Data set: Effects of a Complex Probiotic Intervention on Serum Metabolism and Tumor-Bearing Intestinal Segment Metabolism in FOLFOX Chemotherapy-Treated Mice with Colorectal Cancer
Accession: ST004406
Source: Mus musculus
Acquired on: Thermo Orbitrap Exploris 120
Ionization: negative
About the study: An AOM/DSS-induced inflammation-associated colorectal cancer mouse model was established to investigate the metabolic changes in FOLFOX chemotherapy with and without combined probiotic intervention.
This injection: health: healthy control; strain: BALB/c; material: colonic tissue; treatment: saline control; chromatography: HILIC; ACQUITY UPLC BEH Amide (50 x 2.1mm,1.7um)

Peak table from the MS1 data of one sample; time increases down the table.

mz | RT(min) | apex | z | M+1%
718.340 | 1.99 | 5.2e5 | - | -
541.326 | 1.99 | 4.8e5 | - | -
529.324 | 1.99 | 3.6e5 | - | -
565.264 | 1.99 | 3.5e5 | - | -
915.580 | 1.99 | 2.8e5 | - | -
546.315 | 1.99 | 2.6e5 | - | -
118.041 | 1.99 | 2.5e5 | - | -
210.037 | 1.99 | 2.3e5 | - | -
236.104 | 1.99 | 1.0e5 | - | -
247.012 | 2.00 | 4.2e5 | - | -
174.001 | 2.00 | 3.0e5 | - | -
393.197 | 2.00 | 2.8e5 | - | -
380.141 | 2.00 | 2.8e5 | - | -
256.019 | 2.00 | 1.4e5 | - | -
104.034 | 2.00 | 1.3e5 | - | -
215.048 | 2.00 | 1.1e5 | - | -
523.275 | 2.01 | 9.5e5 | 1 | 26
501.293 | 2.01 | 9.2e5 | - | -
539.248 | 2.01 | 6.7e5 | - | -
515.308 | 2.01 | 5.1e5 | - | -
520.300 | 2.01 | 3.4e5 | - | -
392.032 | 2.01 | 2.5e5 | - | -
353.054 | 2.01 | 2.3e5 | - | -
493.303 | 2.01 | 2.1e5 | - | -
275.057 | 2.01 | 2.1e5 | - | -
720.394 | 2.01 | 1.6e5 | - | -
325.067 | 2.01 | 1.5e5 | - | -
269.248 | 2.01 | 1.5e5 | - | -
158.060 | 2.01 | 1.3e5 | - | -
287.062 | 2.01 | 1.3e5 | - | -
283.081 | 2.02 | 6.6e5 | - | -
424.245 | 2.02 | 3.2e5 | - | -
240.098 | 2.02 | 2.8e5 | - | -
303.093 | 2.02 | 2.2e5 | - | -
325.201 | 2.02 | 2.0e5 | - | -
485.090 | 2.02 | 1.4e5 | - | -
158.988 | 2.02 | 1.2e5 | - | -
350.040 | 2.02 | 1.1e5 | - | -
161.913 | 2.02 | 1.1e5 | - | -
424.282 | 2.03 | 1.2e6 | - | -
